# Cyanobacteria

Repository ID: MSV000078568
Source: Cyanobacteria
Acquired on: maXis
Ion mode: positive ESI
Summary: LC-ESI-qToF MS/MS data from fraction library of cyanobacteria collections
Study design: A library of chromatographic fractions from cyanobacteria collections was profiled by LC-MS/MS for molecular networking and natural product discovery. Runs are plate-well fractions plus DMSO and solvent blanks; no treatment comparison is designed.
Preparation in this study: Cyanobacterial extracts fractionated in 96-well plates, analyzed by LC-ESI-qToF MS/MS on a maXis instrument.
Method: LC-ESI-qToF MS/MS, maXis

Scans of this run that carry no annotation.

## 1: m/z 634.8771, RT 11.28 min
149.091/9%, 156.992/9%, 158.964/82%, 226.948/100%, 227.954/8%, 265.975/13%, 282.811/11%, 283.266/10%, 294.939/18%, 336.182/8%, 352.797/8%, 362.928/67%, 399.198/8%, 430.914/49%, 431.931/10%, 479.224/8%, 498.895/15%, 526.480/8%, 551.340/8%, 552.850/8%, 566.254/8%, 567.491/8%, 569.319/18%, 570.318/11%, 617.437/9%, 618.430/9%, 632.118/12%, 633.110/8%

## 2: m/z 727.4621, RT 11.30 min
158.962/5%, 184.881/5%, 226.949/7%, 243.122/6%, 252.869/7%, 253.965/5%, 306.105/5%, 315.180/6%, 320.860/8%, 339.192/5%, 375.247/5%, 383.286/5%, 400.893/5%, 416.386/5%, 435.319/5%, 456.833/7%, 511.559/6%, 527.032/6%, 592.797/5%, 685.431/6%, 686.446/8%, 694.401/7%, 723.466/8%, 723.974/5%, 724.623/7%, 725.435/7%, 725.534/5%, 727.456/100%

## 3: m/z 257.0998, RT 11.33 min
109.102/7%, 133.081/6%, 182.013/6%, 189.081/7%, 193.192/6%, 239.157/9%, 242.161/5%, 254.902/5%, 255.117/5%, 255.153/7%, 257.099/100%

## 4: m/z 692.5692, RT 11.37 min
192.109/3%, 199.168/3%, 226.959/3%, 227.202/14%, 228.204/7%, 242.930/3%, 280.150/4%, 309.284/4%, 311.296/3%, 321.130/3%, 330.846/4%, 422.884/6%, 423.274/4%, 434.896/3%, 446.810/3%, 488.865/5%, 490.866/3%, 526.932/3%, 559.840/3%, 576.692/3%, 611.338/3%, 621.497/3%, 644.490/3%, 690.479/3%, 690.550/4%, 690.779/10%, 690.944/3%, 692.566/100%

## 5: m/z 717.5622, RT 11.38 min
93.929/8%, 133.088/8%, 158.968/18%, 181.906/8%, 199.168/18%, 215.129/8%, 227.199/100%, 228.200/33%, 229.207/8%, 240.263/7%, 271.087/8%, 294.131/8%, 351.154/7%, 364.070/9%, 405.838/7%, 430.914/11%, 442.864/7%, 446.915/7%, 449.029/8%, 486.831/9%, 493.542/8%, 498.893/14%, 648.507/11%, 649.928/10%, 713.534/8%, 714.534/13%, 715.409/10%, 715.510/8%

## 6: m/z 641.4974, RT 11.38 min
122.099/7%, 145.106/5%, 161.090/5%, 166.008/5%, 189.092/6%, 226.951/10%, 266.957/5%, 271.149/5%, 287.250/4%, 299.198/7%, 303.063/4%, 330.875/6%, 352.797/5%, 362.928/5%, 366.958/4%, 375.189/4%, 435.182/5%, 441.304/4%, 494.555/5%, 498.931/6%, 540.889/6%, 570.315/5%, 571.104/6%, 638.295/5%, 638.680/6%, 639.406/100%, 639.507/8%, 641.493/66%

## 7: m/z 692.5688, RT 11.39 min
156.105/4%, 158.959/3%, 213.128/3%, 226.953/5%, 227.199/9%, 228.211/3%, 255.242/4%, 270.978/3%, 282.968/3%, 404.956/3%, 420.865/3%, 456.848/3%, 469.923/3%, 474.812/3%, 488.864/3%, 491.391/3%, 558.858/3%, 571.399/3%, 588.621/3%, 598.507/3%, 619.395/3%, 672.724/3%, 678.005/4%, 689.400/5%, 690.164/3%, 690.418/4%, 690.785/15%, 692.567/100%

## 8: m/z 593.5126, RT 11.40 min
133.086/41%, 142.058/38%, 157.101/38%, 184.882/35%, 189.163/34%, 200.099/33%, 226.953/34%, 282.276/38%, 320.859/37%, 328.227/33%, 373.172/41%, 383.286/39%, 455.308/61%, 456.813/42%, 509.292/34%, 514.993/35%, 525.284/100%, 526.283/62%, 564.346/41%, 566.343/37%, 578.122/39%, 588.828/38%, 589.505/34%, 591.338/37%, 591.424/49%, 591.490/48%, 591.593/43%, 593.510/85%

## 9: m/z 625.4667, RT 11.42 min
122.095/2%, 129.988/1%, 226.951/3%, 254.282/1%, 273.135/1%, 282.311/1%, 284.834/1%, 311.291/1%, 329.201/1%, 332.895/1%, 425.285/1%, 426.281/1%, 442.260/1%, 496.579/2%, 502.504/1%, 511.573/1%, 525.251/1%, 537.252/1%, 558.959/1%, 577.557/1%, 591.342/1%, 594.322/1%, 612.652/1%, 615.804/1%, 623.318/1%, 623.379/6%, 623.477/8%, 625.463/100%

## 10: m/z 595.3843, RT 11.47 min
94.060/9%, 119.084/13%, 138.129/9%, 145.099/10%, 146.108/10%, 158.964/11%, 166.092/9%, 181.101/9%, 211.148/15%, 222.133/9%, 226.949/18%, 243.134/11%, 267.205/9%, 282.314/13%, 324.369/9%, 351.269/9%, 361.889/10%, 362.926/9%, 456.841/8%, 482.772/12%, 525.286/21%, 525.383/8%, 570.480/9%, 591.579/9%, 592.664/11%, 593.353/12%, 593.507/52%, 595.382/100%

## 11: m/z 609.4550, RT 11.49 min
129.071/6%, 129.986/5%, 133.104/5%, 149.047/6%, 169.102/6%, 172.115/5%, 197.973/6%, 200.950/6%, 226.135/6%, 265.961/9%, 267.995/5%, 268.967/6%, 269.019/6%, 282.311/9%, 283.320/11%, 284.319/5%, 290.195/5%, 341.210/26%, 342.216/6%, 429.356/6%, 469.918/7%, 472.908/6%, 540.782/6%, 549.406/5%, 606.417/9%, 607.418/9%, 607.502/7%, 609.450/100%

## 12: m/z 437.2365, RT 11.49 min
61.899/7%, 90.974/6%, 129.990/6%, 158.965/9%, 173.087/6%, 184.887/8%, 185.887/6%, 214.208/8%, 214.246/6%, 237.056/7%, 242.263/9%, 249.073/5%, 252.875/7%, 283.152/7%, 298.090/6%, 298.864/6%, 314.015/7%, 341.295/7%, 397.410/8%, 405.409/5%, 406.724/6%, 431.776/5%, 434.274/7%, 435.214/13%, 435.312/6%, 435.344/6%, 437.233/100%

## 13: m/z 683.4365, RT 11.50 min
150.133/8%, 221.087/6%, 225.032/7%, 226.949/13%, 229.044/7%, 262.866/6%, 275.281/7%, 282.286/6%, 348.146/6%, 359.308/7%, 379.985/6%, 388.847/7%, 400.977/6%, 417.150/7%, 429.089/9%, 430.086/8%, 447.921/6%, 489.042/6%, 557.281/6%, 575.469/6%, 613.345/18%, 614.334/7%, 615.137/6%, 641.698/7%, 680.577/7%, 681.453/9%, 681.524/44%, 683.434/100%

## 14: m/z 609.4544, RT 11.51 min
129.984/3%, 131.087/3%, 158.958/3%, 170.110/2%, 221.091/4%, 257.102/3%, 265.961/4%, 282.316/6%, 283.309/4%, 291.227/3%, 336.924/5%, 341.211/28%, 342.216/4%, 343.197/3%, 343.236/4%, 356.368/3%, 401.940/3%, 419.116/3%, 472.899/5%, 475.953/3%, 521.584/4%, 573.346/3%, 574.352/3%, 606.424/3%, 607.420/4%, 607.532/4%, 607.878/3%, 609.452/100%

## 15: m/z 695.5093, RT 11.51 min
107.867/2%, 115.076/2%, 174.084/2%, 203.157/2%, 212.046/2%, 218.914/2%, 226.951/5%, 251.122/2%, 255.131/2%, 282.888/2%, 294.935/2%, 311.293/3%, 382.207/3%, 420.888/3%, 421.924/2%, 430.915/2%, 525.273/2%, 551.381/3%, 630.480/2%, 687.266/2%, 691.804/3%, 692.121/2%, 692.440/2%, 693.007/2%, 693.406/3%, 693.476/4%, 693.594/3%, 695.505/100%

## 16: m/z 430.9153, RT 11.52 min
90.976/4%, 141.054/4%, 149.026/5%, 158.156/4%, 158.963/16%, 161.098/5%, 165.063/4%, 173.035/5%, 181.056/4%, 189.075/5%, 226.950/100%, 227.949/4%, 283.116/4%, 293.190/4%, 294.948/4%, 295.214/4%, 328.375/5%, 348.291/4%, 349.154/4%, 357.236/5%, 359.871/5%, 374.426/4%, 384.413/4%, 415.255/4%, 428.218/4%, 429.156/5%, 429.252/4%, 429.317/11%

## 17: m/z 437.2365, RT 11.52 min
146.155/4%, 184.893/6%, 185.876/4%, 185.898/5%, 189.045/4%, 190.056/8%, 204.134/5%, 214.214/4%, 214.258/7%, 215.226/4%, 259.722/5%, 269.068/6%, 300.787/4%, 304.968/4%, 320.870/7%, 321.861/4%, 337.128/4%, 391.280/4%, 393.014/4%, 398.887/4%, 434.207/4%, 434.294/3%, 435.217/11%, 435.387/5%, 437.233/100%

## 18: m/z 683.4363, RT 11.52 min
119.086/8%, 213.006/6%, 221.072/6%, 226.946/11%, 252.878/7%, 253.173/6%, 257.086/6%, 268.295/6%, 287.160/7%, 289.174/6%, 293.159/8%, 301.236/7%, 342.204/7%, 385.260/6%, 388.843/11%, 416.147/7%, 430.891/6%, 495.563/6%, 507.433/6%, 521.686/7%, 533.577/7%, 601.413/6%, 615.369/8%, 663.443/6%, 665.562/6%, 681.422/8%, 681.529/27%, 683.431/100%

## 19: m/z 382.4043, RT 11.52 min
107.966/7%, 158.152/17%, 174.986/7%, 180.149/7%, 223.214/10%, 232.995/8%, 243.939/6%, 267.120/7%, 282.296/8%, 298.066/7%, 304.999/8%, 342.219/8%, 344.221/11%, 382.404/100%

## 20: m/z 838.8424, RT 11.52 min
125.106/7%, 158.962/33%, 226.950/100%, 227.952/7%, 227.979/6%, 230.287/7%, 251.207/7%, 257.128/6%, 272.192/8%, 294.938/10%, 295.204/7%, 355.302/6%, 362.931/36%, 430.912/26%, 431.929/7%, 442.311/7%, 492.437/7%, 494.572/9%, 498.894/16%, 566.890/30%, 567.876/9%, 571.075/7%, 595.871/8%, 634.872/19%, 702.865/20%, 767.786/7%, 770.851/8%, 771.483/11%

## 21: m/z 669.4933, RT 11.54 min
129.988/6%, 136.106/5%, 158.962/8%, 164.095/5%, 193.040/5%, 208.117/5%, 226.950/30%, 245.069/4%, 265.953/8%, 295.040/5%, 300.963/5%, 311.293/9%, 329.241/6%, 333.033/4%, 362.927/5%, 379.904/5%, 401.942/21%, 416.976/6%, 430.918/5%, 454.173/5%, 469.927/5%, 538.587/5%, 626.455/5%, 648.565/5%, 667.408/27%, 667.538/6%, 667.615/5%, 669.490/100%

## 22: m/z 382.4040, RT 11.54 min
136.118/8%, 155.062/5%, 217.107/11%, 243.948/8%, 247.120/6%, 317.152/7%, 321.205/7%, 338.332/8%, 342.222/7%, 344.222/5%, 380.199/7%, 382.403/100%

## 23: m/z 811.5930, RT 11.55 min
197.077/7%, 226.948/16%, 241.107/7%, 265.960/10%, 283.139/7%, 285.132/10%, 323.216/7%, 329.155/12%, 330.157/10%, 362.923/8%, 365.263/9%, 366.265/7%, 381.261/7%, 401.179/7%, 497.340/9%, 498.347/7%, 569.363/20%, 570.363/10%, 583.385/8%, 584.390/8%, 598.398/7%, 605.900/7%, 611.418/13%, 639.445/7%, 793.571/7%, 794.591/9%, 809.589/7%, 811.590/100%

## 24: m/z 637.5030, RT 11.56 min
90.974/1%, 105.005/1%, 158.962/3%, 163.110/1%, 223.095/1%, 226.949/6%, 265.961/1%, 294.938/3%, 325.373/1%, 333.956/1%, 362.925/8%, 376.949/1%, 401.939/1%, 430.912/6%, 492.547/1%, 498.896/2%, 498.946/1%, 508.959/1%, 569.311/3%, 569.393/1%, 570.312/1%, 589.466/1%, 620.128/1%, 634.458/3%, 634.499/1%, 635.502/1%, 635.532/1%, 637.500/100%

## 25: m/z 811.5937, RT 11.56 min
139.037/6%, 158.962/12%, 197.079/9%, 213.073/7%, 226.949/8%, 255.119/8%, 257.097/6%, 285.131/6%, 301.127/9%, 329.157/12%, 365.261/8%, 381.257/13%, 385.220/7%, 401.176/10%, 401.932/6%, 469.333/6%, 469.931/7%, 471.262/7%, 485.270/7%, 497.347/9%, 569.364/17%, 570.370/11%, 583.377/8%, 611.417/7%, 612.406/7%, 625.417/6%, 695.455/8%, 811.588/100%

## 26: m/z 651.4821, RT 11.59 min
130.163/7%, 158.962/11%, 167.176/7%, 183.099/8%, 226.947/17%, 265.965/7%, 266.973/7%, 294.932/6%, 321.247/7%, 327.232/8%, 362.919/14%, 371.160/7%, 430.905/12%, 446.119/6%, 461.030/8%, 470.955/7%, 493.563/8%, 515.919/8%, 516.502/6%, 551.292/7%, 566.892/7%, 566.935/6%, 574.509/6%, 595.900/8%, 617.869/8%, 648.311/7%, 649.454/29%, 651.473/100%

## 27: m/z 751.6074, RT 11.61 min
107.966/6%, 115.105/5%, 175.966/7%, 216.937/6%, 217.124/7%, 226.950/17%, 257.951/5%, 271.080/9%, 343.062/6%, 430.909/10%, 471.395/6%, 551.343/6%, 581.440/19%, 583.451/7%, 618.423/6%, 644.539/6%, 683.430/6%, 684.437/7%, 709.374/13%, 710.411/6%, 711.375/8%, 712.385/7%, 747.852/14%, 748.860/13%, 749.404/6%, 749.485/8%, 749.855/6%, 751.603/100%

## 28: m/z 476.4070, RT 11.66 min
108.104/55%, 135.032/35%, 228.284/50%, 229.124/39%, 238.268/48%, 252.927/54%, 256.322/84%, 270.062/43%, 270.340/40%, 272.054/44%, 299.201/35%, 320.947/46%, 341.051/45%, 373.212/39%, 405.038/43%, 407.333/43%, 437.083/35%, 458.484/35%, 459.394/45%, 473.354/63%, 473.467/100%, 474.313/38%, 474.444/75%, 474.461/53%, 474.472/49%, 476.400/43%

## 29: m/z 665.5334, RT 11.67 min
130.022/28%, 159.004/35%, 216.966/25%, 227.006/70%, 235.272/26%, 243.993/28%, 254.169/28%, 262.939/34%, 266.041/27%, 283.321/31%, 305.233/26%, 311.367/100%, 359.282/25%, 363.016/90%, 426.388/27%, 431.010/76%, 465.174/27%, 495.374/30%, 523.605/32%, 525.963/27%, 567.028/33%, 612.574/28%, 633.084/28%, 645.703/28%, 645.768/29%, 662.513/44%, 662.594/28%, 663.592/44%

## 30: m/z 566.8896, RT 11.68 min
90.994/8%, 108.106/10%, 130.015/10%, 133.132/8%, 143.122/10%, 151.149/8%, 159.004/30%, 160.009/15%, 177.207/9%, 183.167/8%, 208.179/8%, 216.975/9%, 227.005/100%, 227.059/8%, 275.176/10%, 282.344/10%, 283.332/8%, 295.010/31%, 308.308/11%, 334.230/9%, 363.012/69%, 431.016/28%, 432.035/9%, 510.699/12%, 521.726/10%, 563.627/9%, 563.675/9%, 564.745/11%

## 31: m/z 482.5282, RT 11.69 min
141.178/34%, 209.085/24%, 216.972/26%, 220.109/31%, 228.285/100%, 229.293/36%, 243.172/31%, 256.322/35%, 281.031/22%, 313.217/28%, 331.249/47%, 349.257/23%, 354.364/30%, 355.275/28%, 420.331/25%, 441.398/66%, 442.408/30%, 449.910/25%, 477.520/23%, 479.318/24%, 480.430/23%, 480.532/26%

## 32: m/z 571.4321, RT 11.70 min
106.032/9%, 109.124/13%, 113.117/8%, 130.017/14%, 133.133/7%, 137.165/8%, 149.132/10%, 166.171/8%, 167.147/8%, 197.196/10%, 213.223/8%, 227.009/12%, 229.018/8%, 235.281/7%, 257.247/9%, 293.117/9%, 293.277/8%, 301.283/9%, 315.267/27%, 320.063/8%, 413.267/8%, 467.468/8%, 534.556/7%, 552.538/9%, 569.453/100%, 569.578/10%, 569.622/8%, 569.670/8%

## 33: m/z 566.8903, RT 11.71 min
119.112/12%, 123.149/12%, 137.137/11%, 147.150/17%, 155.120/11%, 155.142/14%, 157.139/13%, 159.002/54%, 165.161/11%, 178.024/11%, 227.005/100%, 227.148/14%, 238.040/12%, 280.264/12%, 295.009/23%, 315.267/30%, 322.396/12%, 337.318/12%, 356.435/11%, 363.012/71%, 364.029/11%, 377.373/19%, 431.015/40%, 459.048/15%, 520.712/11%, 524.438/13%, 535.468/14%, 564.784/11%

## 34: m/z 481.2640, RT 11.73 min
188.153/50%, 190.959/31%, 191.072/33%, 191.116/38%, 199.191/39%, 204.151/38%, 210.176/43%, 243.175/35%, 256.319/71%, 276.213/36%, 323.193/40%, 352.866/32%, 370.245/36%, 371.234/39%, 374.258/38%, 412.296/37%, 441.404/100%, 442.401/87%, 442.513/41%, 464.439/45%, 465.469/40%, 468.364/37%, 478.387/33%, 478.890/33%, 479.363/63%, 479.393/65%, 479.438/21%, 479.489/38%

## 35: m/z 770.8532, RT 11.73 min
130.015/5%, 159.003/14%, 198.026/7%, 227.004/100%, 228.007/11%, 266.020/14%, 295.005/10%, 310.281/8%, 335.303/7%, 349.245/6%, 363.011/17%, 429.438/6%, 431.015/19%, 462.956/5%, 470.038/6%, 494.691/6%, 495.683/5%, 496.969/5%, 499.017/25%, 554.505/6%, 567.022/12%, 571.566/9%, 635.027/16%, 636.025/12%, 703.035/9%, 728.570/7%, 767.888/8%, 768.765/10%

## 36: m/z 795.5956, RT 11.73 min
159.003/28%, 203.115/22%, 227.004/100%, 252.930/24%, 254.280/23%, 275.056/32%, 388.943/21%, 404.993/22%, 431.012/24%, 459.271/26%, 461.129/25%, 494.668/21%, 495.785/21%, 525.409/22%, 556.480/22%, 592.960/37%, 617.415/25%, 657.280/34%, 659.706/22%, 718.103/21%, 727.639/22%, 729.622/23%, 752.794/22%, 779.832/30%, 791.769/23%, 793.671/23%, 793.718/37%, 793.763/30%

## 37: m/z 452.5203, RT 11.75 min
176.143/6%, 178.989/4%, 184.884/4%, 206.790/4%, 256.295/4%, 256.321/5%, 314.181/6%, 352.931/5%, 385.139/4%, 387.094/5%, 390.170/4%, 413.264/5%, 425.948/4%, 438.218/5%, 449.388/4%, 450.109/4%, 450.747/5%, 452.519/100%

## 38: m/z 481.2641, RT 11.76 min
146.912/5%, 212.034/6%, 226.251/5%, 228.274/5%, 252.265/5%, 254.287/5%, 256.264/6%, 258.278/6%, 282.323/4%, 393.227/6%, 414.176/5%, 441.293/13%, 442.306/4%, 446.296/6%, 464.513/8%, 474.924/5%, 475.124/5%, 478.240/5%, 479.205/5%, 479.262/4%, 479.541/4%, 481.263/100%

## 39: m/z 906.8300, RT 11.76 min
158.965/17%, 226.950/100%, 227.964/9%, 247.192/11%, 265.966/9%, 287.108/12%, 294.934/10%, 328.072/9%, 362.925/19%, 430.907/25%, 494.568/22%, 498.898/14%, 537.935/14%, 546.243/9%, 548.266/12%, 566.888/18%, 577.237/11%, 591.240/10%, 609.301/10%, 610.225/9%, 615.117/11%, 626.239/11%, 634.881/20%, 676.849/9%, 702.870/21%, 838.835/13%, 903.563/32%, 904.564/32%

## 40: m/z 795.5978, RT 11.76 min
135.003/8%, 169.102/10%, 216.916/9%, 226.953/15%, 227.964/9%, 252.878/10%, 294.934/18%, 374.303/8%, 388.848/12%, 407.318/9%, 430.914/8%, 447.904/8%, 463.774/9%, 467.450/11%, 475.827/9%, 498.897/15%, 510.554/10%, 524.367/10%, 569.312/9%, 592.822/8%, 663.515/9%, 670.181/8%, 727.496/10%, 729.597/9%, 733.457/8%, 791.420/8%, 793.560/24%, 795.594/100%

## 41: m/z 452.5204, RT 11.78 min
147.004/4%, 212.113/5%, 242.278/3%, 245.093/4%, 257.293/4%, 271.122/4%, 312.345/4%, 393.181/4%, 450.209/4%, 450.460/4%, 452.517/100%

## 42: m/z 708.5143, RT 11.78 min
165.017/8%, 200.949/7%, 226.952/11%, 233.110/8%, 265.960/10%, 293.046/7%, 310.133/7%, 383.139/9%, 439.198/25%, 440.206/16%, 441.294/7%, 441.386/7%, 442.189/7%, 469.915/10%, 470.934/8%, 495.264/100%, 496.266/33%, 540.893/9%, 551.327/64%, 552.331/32%, 607.386/21%, 662.520/8%, 663.449/56%, 664.455/33%, 666.486/8%, 706.452/7%, 706.504/12%, 708.511/80%

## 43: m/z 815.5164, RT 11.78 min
150.127/39%, 151.130/17%, 152.125/8%, 155.122/9%, 158.962/12%, 160.971/9%, 197.187/9%, 197.982/8%, 200.953/12%, 226.955/11%, 268.964/9%, 301.001/8%, 389.043/8%, 430.914/15%, 438.956/8%, 473.101/8%, 485.285/9%, 485.777/8%, 541.133/8%, 566.877/9%, 634.890/14%, 663.781/9%, 684.435/9%, 751.607/12%, 812.683/12%, 813.459/15%, 813.617/9%, 815.510/100%

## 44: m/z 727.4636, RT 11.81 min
685.435/100%, 686.438/53%, 687.440/12%, 688.442/2%, 727.457/6%

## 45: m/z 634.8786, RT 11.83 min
130.993/14%, 158.962/63%, 163.113/12%, 165.124/14%, 177.122/14%, 226.952/78%, 227.956/12%, 261.130/12%, 265.958/23%, 341.325/15%, 362.926/100%, 363.929/17%, 364.932/24%, 430.910/84%, 464.538/15%, 469.933/12%, 498.896/33%, 540.033/13%, 545.207/12%, 551.331/13%, 551.401/12%, 568.430/16%, 569.313/23%, 569.351/13%, 584.847/12%, 598.908/12%, 600.365/12%, 631.438/16%

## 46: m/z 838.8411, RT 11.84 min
158.965/37%, 171.062/7%, 173.078/100%, 174.082/17%, 174.109/9%, 175.084/9%, 175.124/7%, 176.136/7%, 176.194/9%, 177.100/7%, 177.146/7%, 197.976/7%, 217.005/8%, 226.951/76%, 294.939/13%, 362.927/16%, 430.914/25%, 437.344/7%, 498.908/18%, 537.926/7%, 566.888/32%, 634.878/12%, 635.878/7%, 636.899/7%, 702.869/17%, 770.823/10%, 771.481/12%, 805.763/7%

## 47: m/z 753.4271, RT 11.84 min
94.065/17%, 136.113/5%, 158.960/5%, 175.004/5%, 209.037/4%, 226.953/8%, 227.959/5%, 378.908/5%, 379.912/5%, 419.757/5%, 426.236/4%, 551.338/4%, 562.821/5%, 582.471/4%, 664.470/4%, 683.440/7%, 685.338/5%, 685.434/100%, 686.439/56%, 687.447/11%, 687.522/5%, 688.457/6%, 709.382/4%, 751.435/4%, 751.474/5%, 751.528/11%, 751.567/15%, 753.430/13%

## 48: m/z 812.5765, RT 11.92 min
129.989/5%, 135.110/8%, 148.114/5%, 150.126/100%, 151.128/23%, 152.136/7%, 153.106/5%, 155.152/5%, 158.965/11%, 193.087/5%, 226.951/9%, 235.127/5%, 253.066/5%, 265.961/15%, 401.931/6%, 430.906/7%, 469.925/9%, 470.944/6%, 472.899/5%, 496.328/6%, 605.892/7%, 673.846/5%, 674.895/5%, 676.885/5%, 681.462/5%, 809.558/17%, 810.555/12%, 810.673/5%

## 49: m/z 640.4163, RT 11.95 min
92.054/20%, 108.078/25%, 157.099/21%, 158.962/20%, 165.014/23%, 185.074/19%, 219.091/18%, 226.956/39%, 265.955/34%, 283.263/22%, 300.967/22%, 301.219/24%, 319.264/18%, 331.187/20%, 401.937/22%, 482.537/20%, 498.938/18%, 533.426/20%, 534.962/22%, 550.397/19%, 569.314/21%, 570.458/22%, 635.037/18%, 637.339/19%, 637.508/18%, 638.009/20%, 638.698/23%, 640.409/100%

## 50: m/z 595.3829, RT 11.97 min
168.099/7%, 171.057/8%, 184.885/8%, 199.158/7%, 214.118/8%, 226.948/10%, 239.179/7%, 247.286/8%, 251.239/7%, 254.874/7%, 256.905/8%, 263.163/7%, 267.208/7%, 296.331/7%, 320.863/7%, 323.367/8%, 354.129/7%, 362.928/9%, 506.549/7%, 525.285/11%, 526.294/7%, 529.829/8%, 551.456/8%, 593.272/7%, 593.374/7%, 593.524/14%, 593.611/9%, 595.384/100%

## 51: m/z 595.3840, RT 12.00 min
156.078/10%, 158.965/17%, 162.940/8%, 165.130/14%, 169.106/9%, 185.136/8%, 226.950/31%, 230.109/9%, 241.112/9%, 243.116/9%, 254.137/8%, 297.088/9%, 352.898/17%, 362.925/14%, 388.857/15%, 395.061/8%, 442.366/8%, 469.252/8%, 492.541/18%, 494.565/11%, 525.286/21%, 538.582/10%, 550.599/9%, 552.442/12%, 553.452/13%, 593.352/11%, 593.501/22%, 595.377/100%
